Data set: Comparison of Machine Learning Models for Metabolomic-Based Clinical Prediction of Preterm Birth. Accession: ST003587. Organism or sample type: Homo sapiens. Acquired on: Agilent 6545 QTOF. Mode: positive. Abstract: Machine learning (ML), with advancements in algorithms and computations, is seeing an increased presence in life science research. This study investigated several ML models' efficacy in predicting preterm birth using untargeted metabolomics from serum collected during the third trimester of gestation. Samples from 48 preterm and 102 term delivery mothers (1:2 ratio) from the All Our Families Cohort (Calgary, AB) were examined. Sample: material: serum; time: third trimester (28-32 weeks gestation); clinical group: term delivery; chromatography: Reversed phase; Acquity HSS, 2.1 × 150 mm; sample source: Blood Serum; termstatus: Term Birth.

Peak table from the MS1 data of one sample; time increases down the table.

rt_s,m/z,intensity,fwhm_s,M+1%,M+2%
302,213.110,5.0e2,3,-,-
302,219.062,8.4e2,3,-,-
302,872.012,6.7e2,13,111,-
302,125.541,5.5e2,3,-,-
302,279.119,5.1e2,4,-,-
302,767.952,3.4e2,6,-,-
302,153.091,9.1e2,4,-,-
302,125.095,4.0e2,2,-,-
302,167.038,2.7e2,2,-,-
303,114.091,5.7e2,3,-,-
303,171.101,4.7e2,8,-,-
303,285.130,3.4e2,3,-,-
303,131.001,2.9e2,4,-,-
303,823.485,2.7e2,10,-,-
303,227.124,2.7e2,6,-,-
303,257.099,6.6e2,4,-,-
303,215.127,3.6e2,4,-,-
303,816.980,7.2e2,13,-,-
304,247.093,9.1e2,4,-,-
304,927.546,6.5e2,14,-,-
304,768.452,3.3e2,9,-,-
304,199.093,1.3e3,3,-,-
304,539.302,1.2e3,3,23,-
305,219.098,9.8e2,4,-,-
305,241.104,6.8e2,4,-,-
305,361.182,6.4e2,10,-,-
305,817.481,4.3e2,12,-,-
305,879.519,3.0e2,5,-,-
305,177.088,1.1e3,4,-,-
305,928.048,6.7e2,14,58,-
305,873.015,3.8e2,12,-,-
305,104.043,3.8e2,4,-,-
306,251.184,1.4e3,5,-,-
306,509.291,4.9e2,6,-,-
306,983.081,3.9e2,11,145,-
306,712.918,3.1e2,3,-,-
307,189.089,1.1e3,3,-,-
307,335.136,1.1e3,6,-,-
307,150.090,5.6e2,11,-,-
307,125.540,3.9e2,3,-,-
307,145.070,1.0e3,4,-,-
307,384.203,4.6e2,3,-,-
307,199.130,4.2e2,3,-,-
307,125.095,4.0e2,3,-,-
308,124.557,4.5e2,7,-,-
308,239.088,1.4e3,3,-,-
308,232.985,5.4e2,7,-,-
308,91.006,3.8e2,6,-,-
308,943.990,3.4e2,10,-,-
309,885.518,2.9e2,3,-,-
309,287.146,5.9e2,22,-,-
309,300.216,4.2e2,2,-,-
309,934.552,3.2e2,4,-,-
310,251.088,5.7e2,3,-,-
310,774.454,3.3e2,5,-,-
310,157.133,4.3e2,2,-,-
310,283.114,2.8e2,2,-,-
310,122.096,2.7e2,2,-,-
311,269.098,7.5e2,3,-,-
311,90.976,3.3e2,7,-,-
311,123.057,4.5e2,8,-,-
311,583.328,3.8e2,2,-,-
311,811.476,3.3e2,5,-,-
311,406.215,5.7e2,3,-,-
311,106.004,3.4e2,27,-,-
312,249.109,9.5e2,8,-,-
312,405.208,6.0e2,9,-,-
312,207.158,5.0e2,10,-,-
312,164.104,9.8e2,3,-,-
312,240.121,3.6e2,2,-,-
312,553.316,3.9e2,3,-,-
312,91.006,3.7e2,4,-,-
312,848.498,3.0e2,5,-,-
313,190.080,1.4e3,3,-,-
313,212.062,4.5e2,3,-,-
313,135.044,4.3e2,4,-,-
313,210.065,1.4e3,3,-,-
313,263.125,7.8e2,4,-,-
314,317.192,9.8e2,9,-,-
314,110.008,3.7e2,11,-,-
314,194.117,3.8e2,2,-,-
315,291.112,6.2e2,11,-,-
315,211.094,3.7e2,5,-,-
315,283.114,1.4e3,4,-,-
315,728.748,5.3e2,3,-,-
315,135.080,2.9e2,4,-,-
316,731.757,4.8e2,4,67,-
316,191.067,3.5e2,3,-,-
316,491.489,3.3e2,4,-,-
316,295.151,8.8e2,12,-,-
316,428.229,4.0e2,2,-,-
316,739.739,3.8e2,2,-,-
316,742.750,3.5e2,2,-,-
317,208.130,8.5e2,6,-,-
317,243.119,4.0e2,6,-,-
317,209.078,3.4e2,3,-,-
317,122.096,3.0e2,4,-,-
317,386.239,2.8e2,2,-,-
317,279.119,6.3e2,12,-,-
317,214.917,3.9e2,8,-,-
317,943.988,2.7e2,5,-,-
318,297.130,6.1e2,4,-,-
318,231.157,8.0e2,3,-,-
318,206.114,5.8e2,5,-,-
318,169.051,2.6e2,2,-,-
318,343.171,7.2e2,7,-,-
318,64.016,2.6e2,4,-,-
319,480.284,3.6e2,4,-,-
320,450.241,3.9e2,3,-,-
320,245.114,1.3e3,4,-,-
320,231.022,1.1e3,4,-,-
320,267.156,6.8e2,4,-,-
320,329.155,5.2e2,9,-,-
320,160.957,4.7e2,158,-,-
320,90.008,4.4e2,19,-,-
320,186.149,3.0e2,1,-,-
321,449.233,5.0e2,7,-,-
321,197.078,4.9e2,4,-,-
321,265.103,2.7e2,3,-,-
321,479.281,1.3e3,7,-,-
321,223.093,9.7e2,6,-,-
322,91.007,3.8e2,12,-,-
322,227.125,1.4e3,7,-,-
322,325.124,5.8e2,4,-,-
322,125.096,5.0e2,10,-,-
323,171.101,7.0e2,12,-,-
323,163.073,5.3e2,3,-,-
323,106.004,3.7e2,10,-,-
324,218.211,1.5e3,4,-,-
324,293.135,5.6e2,24,-,-
324,281.135,3.4e2,4,-,-
324,265.140,3.1e2,3,-,-
324,272.185,4.5e2,3,-,-
324,167.038,3.9e2,9,-,-
325,209.048,9.2e2,10,-,-
325,197.117,5.7e2,3,-,-
325,213.120,4.9e2,3,-,-
325,277.141,3.8e2,7,-,-
325,291.119,2.5e2,3,-,-
325,207.099,1.1e3,7,-,-
325,331.171,3.1e2,7,-,-
325,90.976,3.0e2,8,-,-
326,125.541,1.1e3,11,-,-
326,153.090,8.3e2,10,-,-
326,619.750,7.1e2,3,62,-
326,630.741,3.9e2,3,-,-
326,638.723,8.0e2,3,60,-
326,265.103,3.2e2,4,-,-
327,163.133,1.4e3,3,-,-
327,247.087,4.7e2,3,-,-
327,523.307,8.4e2,6,-,-
327,283.114,3.9e2,4,-,-
327,101.043,3.8e2,1,-,-
327,146.980,2.7e2,3,-,-
327,425.299,7.0e2,3,-,-
327,493.259,3.7e2,5,-,-
327,356.881,3.4e2,6,-,-
328,373.181,5.1e2,3,-,-
328,184.003,3.5e2,10,-,-
328,221.078,7.7e2,4,-,-
328,242.206,4.9e2,4,-,-
328,193.997,3.6e2,21,-,-
328,223.169,4.6e2,3,-,-
328,192.942,2.9e2,4,-,-
329,481.398,2.7e2,1,-,-
329,287.146,6.9e2,4,-,-
329,343.171,6.4e2,5,-,-
329,213.049,5.0e2,3,-,-
329,182.190,4.5e2,3,-,-
329,359.007,3.9e2,3,-,-
330,279.119,8.0e2,8,-,-
330,123.080,1.1e3,4,-,-
330,253.104,4.8e2,14,-,-
330,90.976,2.7e2,5,-,-
330,227.059,6.1e2,3,-,-
330,273.168,5.1e2,3,-,-
330,943.989,2.6e2,6,-,-
331,211.093,8.1e2,4,-,-
331,134.547,6.1e2,3,-,-
331,253.140,1.1e3,4,-,-
331,233.075,5.3e2,3,-,-
331,406.248,5.2e2,8,-,-
331,197.078,5.1e2,5,-,-
331,109.064,3.5e2,4,-,-
331,227.125,6.2e2,6,-,-
331,281.135,2.7e2,10,-,-
332,567.333,4.9e2,7,-,-
332,345.188,2.7e2,2,-,-
332,223.093,1.0e3,5,-,-
332,321.129,5.7e2,10,-,-
332,375.197,4.1e2,9,-,-
333,214.917,3.7e2,8,-,-
333,256.123,5.0e2,4,-,-
333,291.120,4.3e2,3,-,-
333,225.146,3.0e2,4,-,-
334,235.153,4.5e2,6,-,-
334,295.151,3.2e2,3,-,-
334,109.101,3.0e2,3,-,-
335,202.017,9.3e2,3,-,-
335,217.989,2.5e2,2,-,-
335,269.135,1.0e3,6,-,-
335,208.035,5.7e2,4,-,-
335,329.155,4.4e2,13,-,-
335,241.104,4.2e2,5,-,-
335,160.991,1.4e3,3,-,-
335,283.150,5.8e2,14,-,-
335,234.993,2.6e2,1,-,-
336,101.059,5.3e2,9,-,-
336,563.198,3.7e2,4,-,-
336,277.140,3.4e2,5,-,-
336,197.115,5.7e2,5,-,-
337,331.151,4.1e2,4,-,-
337,182.984,3.2e2,17,-,-
338,271.114,1.4e3,4,-,-
338,235.092,9.4e2,4,-,-
338,237.146,4.5e2,7,-,-
338,188.000,7.8e2,4,-,-
338,217.081,6.8e2,4,-,-
338,71.085,6.1e2,3,-,-
338,156.068,5.8e2,3,-,-
338,377.046,5.2e2,4,-,-
338,112.990,3.8e2,5,-,-
338,465.199,3.5e2,1,-,-
338,360.056,3.4e2,2,-,-
338,191.128,1.2e3,3,-,-
338,305.160,6.2e2,2,-,-
338,86.517,5.6e2,5,-,-
338,281.098,5.2e2,10,-,-
338,343.067,3.5e2,2,-,-
338,285.065,3.5e2,5,-,-
338,319.150,3.1e2,2,-,-
339,109.101,4.1e2,3,-,-
339,136.056,5.1e2,4,-,-
339,303.120,4.3e2,2,-,-
339,265.140,3.7e2,15,-,-
339,167.118,2.7e2,2,-,-
340,186.221,9.9e2,5,-,-
340,450.273,4.6e2,9,-,-
340,277.920,3.1e2,2,-,-
340,115.962,2.5e2,3,-,-
340,184.206,4.1e2,3,-,-
340,90.976,3.2e2,5,-,-
340,273.121,2.3e2,1,-,-
341,146.980,2.5e2,3,-,-
341,177.088,8.5e2,5,-,-
341,234.111,5.7e2,4,-,-
341,419.223,5.5e2,8,-,-
342,220.129,3.5e2,2,-,-
342,267.120,8.1e2,14,-,-
342,122.096,4.2e2,12,-,-
342,181.120,4.1e2,3,-,-
342,293.135,3.5e2,21,-,-
342,355.125,2.6e2,2,-,-
342,205.083,1.2e3,5,-,-
343,239.162,4.7e2,8,-,-
343,295.151,3.0e2,8,-,-
343,277.920,2.8e2,2,-,-
343,207.158,5.3e2,4,-,-
343,267.156,3.4e2,6,-,-
343,356.881,4.0e2,7,-,-
343,199.093,3.9e2,11,-,-
344,333.143,1.4e3,4,-,-
344,184.003,3.4e2,9,-,-
344,943.988,3.3e2,4,-,-
344,219.098,3.7e2,8,-,-
344,193.997,2.9e2,5,-,-
345,91.006,4.0e2,20,-,-
345,281.134,3.0e2,2,-,-
345,224.126,3.4e2,3,-,-
346,245.174,1.1e3,4,-,-
346,151.070,4.9e2,3,-,-
346,153.127,4.3e2,3,-,-
346,355.125,7.3e2,3,-,-
347,183.077,1.1e3,3,-,-
347,463.249,4.3e2,7,-,-
347,98.984,3.5e2,3,-,-
347,210.112,1.4e3,3,-,-
347,227.125,2.7e2,2,-,-
348,357.187,9.3e2,8,-,-
348,90.008,3.8e2,10,-,-
348,206.063,3.6e2,3,-,-
348,214.917,3.1e2,4,-,-
348,169.086,3.3e2,3,-,-
348,164.071,3.3e2,2,-,-
348,356.881,3.7e2,13,-,-
349,123.080,4.3e2,13,-,-
349,265.103,3.8e2,3,-,-
349,145.034,3.1e2,4,-,-
349,537.323,1.3e3,8,26,-
349,274.140,4.3e2,9,-,-
349,314.231,4.1e2,3,-,-
349,238.142,3.2e2,3,-,-
349,241.140,8.5e2,6,-,-
349,203.104,4.3e2,2,-,-
349,239.161,3.9e2,11,-,-
350,200.128,5.3e2,3,-,-
350,359.007,5.3e2,3,-,-
350,297.061,1.2e3,4,-,-
350,251.088,7.3e2,8,-,-
350,225.110,6.1e2,4,-,-
351,360.056,1.2e3,4,-,-
351,161.065,1.1e3,5,-,-
351,321.121,1.1e3,3,-,-
351,337.093,9.7e2,3,-,-
351,403.228,9.0e2,4,-,-
351,223.048,8.4e2,3,-,-
351,324.134,8.0e2,4,-,-
351,285.065,4.7e2,4,-,-
351,298.086,4.4e2,2,-,-
351,331.616,4.0e2,2,-,-
351,334.137,3.5e2,2,-,-
351,246.130,3.3e2,3,-,-
351,90.976,3.2e2,4,-,-
351,533.186,3.2e2,2,-,-
351,155.038,1.5e3,4,-,-
351,212.098,1.4e3,4,-,-
351,229.075,1.2e3,4,-,-
351,297.172,1.1e3,3,55,-
351,425.211,1.1e3,3,-,-
351,291.051,9.4e2,4,-,-
351,307.156,9.2e2,3,-,-
351,419.194,9.1e2,3,-,-
351,219.089,7.1e2,2,-,-
351,117.091,5.0e2,3,-,-
351,456.140,4.7e2,3,-,-
351,550.176,3.9e2,2,-,-
351,567.165,3.7e2,3,-,-
351,273.070,3.6e2,2,-,-
351,365.049,3.4e2,2,-,-
351,455.171,3.1e2,2,-,-
351,253.104,2.8e2,3,-,-
351,156.068,1.2e3,6,-,-
351,290.043,1.1e3,6,-,-
351,112.990,1.0e3,5,-,-
351,462.023,5.7e2,6,-,-
351,156.051,5.4e2,7,-,-
351,313.148,4.7e2,2,-,-
351,279.072,4.4e2,4,-,-
351,259.101,4.1e2,5,-,-
351,332.119,3.6e2,2,-,-
351,298.171,3.6e2,2,-,-
351,261.091,3.6e2,5,-,-
351,243.941,3.2e2,2,-,-
351,269.098,3.0e2,4,-,-
351,293.053,2.7e2,2,-,-
351,202.613,4.8e2,3,-,-
351,311.145,4.5e2,4,-,-
351,203.108,4.1e2,3,-,-
351,646.127,3.0e2,3,-,-
352,375.234,9.6e2,9,-,-
352,86.517,6.9e2,7,-,-
352,190.000,5.1e2,5,-,-
352,336.085,4.7e2,4,-,-
352,203.065,3.5e2,2,-,-
352,377.047,1.1e3,5,-,-
352,581.349,9.3e2,6,-,-
352,237.109,7.5e2,7,-,-
352,329.192,5.5e2,7,-,-
352,196.131,3.4e2,2,-,-
352,507.275,3.8e2,5,-,-
352,276.118,3.6e2,3,-,-
353,281.135,3.9e2,9,-,-
353,241.104,1.1e3,3,-,-
353,219.097,3.3e2,3,-,-
353,283.151,7.7e2,4,-,-
353,179.599,4.2e2,2,-,-
354,207.098,1.4e3,15,-,-
354,277.920,3.2e2,7,-,-
354,123.080,5.0e2,4,-,-
354,105.051,5.4e2,4,-,-
355,311.153,5.2e2,3,-,-
355,355.125,6.2e2,3,-,-
355,305.135,3.0e2,2,-,-
355,156.138,4.1e2,3,-,-
356,229.141,5.2e2,5,-,-
356,273.166,6.4e2,3,-,-
356,374.213,3.4e2,3,-,-
356,279.155,8.3e2,10,-,-
356,179.104,4.9e2,4,-,-
356,357.187,3.4e2,3,-,-
356,551.302,2.5e2,3,-,-
357,233.078,1.1e3,4,-,-
357,293.135,4.8e2,15,-,-
357,167.013,3.8e2,16,-,-
357,261.109,2.9e2,4,-,-
357,943.989,2.8e2,3,-,-
357,625.375,6.6e2,6,-,-
357,233.115,3.1e2,3,-,-
357,184.003,3.1e2,3,-,-
358,223.129,8.9e2,5,-,-
358,152.016,5.8e2,3,-,-
358,289.140,4.8e2,4,-,-
358,223.093,5.5e2,5,-,-
358,195.098,4.8e2,5,-,-
358,91.007,3.7e2,11,-,-
358,420.263,3.1e2,3,-,-
358,106.004,2.8e2,2,-,-
358,104.008,3.9e2,9,-,-
358,90.976,3.3e2,2,-,-
359,333.143,1.0e3,3,-,-
